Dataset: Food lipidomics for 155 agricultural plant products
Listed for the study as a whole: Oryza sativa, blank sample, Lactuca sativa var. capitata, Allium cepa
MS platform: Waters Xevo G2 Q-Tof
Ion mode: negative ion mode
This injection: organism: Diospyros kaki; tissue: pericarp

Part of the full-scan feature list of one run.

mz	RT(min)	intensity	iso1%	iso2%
199.806	14.17	1.8e2	-	-
162.842	14.18	1.8e2	-	-
255.820	14.18	1.8e2	-	-
303.943	14.18	1.1e2	-	-
182.924	14.19	2.4e2	-	-
148.051	14.19	1.4e2	-	-
320.719	14.20	2.8e2	-	-
178.976	14.20	2.3e2	-	-
318.716	14.20	3.1e2	-	-
324.716	14.20	2.2e2	-	-
174.957	14.21	1.2e2	-	-
221.844	14.21	5.0e2	-	-
322.716	14.22	3.5e2	-	-
315.053	14.22	2.0e2	-	-
143.867	14.22	1.8e2	-	-
144.880	14.22	2.1e2	-	-
206.972	14.24	2.2e2	-	-
127.872	14.24	1.3e2	-	-
243.905	14.24	3.2e2	-	-
107.021	14.24	1.0e2	-	-
214.882	14.24	1.6e2	-	-
106.040	14.24	1.4e2	-	-
134.038	14.25	1.8e2	-	-
195.908	14.25	1.1e2	-	-
137.013	14.25	1.7e2	-	-
257.816	14.25	1.3e2	-	-
221.846	14.26	3.1e2	-	-
132.864	14.26	2.4e2	-	-
162.837	14.26	1.8e2	-	-
106.044	14.26	1.8e2	-	-
142.880	14.26	1.3e2	-	-
136.048	14.26	4.5e2	-	-
295.046	14.26	4.0e2	-	-
197.811	14.27	3.3e2	-	-
168.884	14.27	1.3e2	-	-
160.846	14.27	1.6e2	-	-
109.043	14.28	4.4e2	-	-
134.870	14.28	3.1e2	-	-
182.925	14.28	1.1e2	-	-
142.888	14.28	1.7e2	-	-
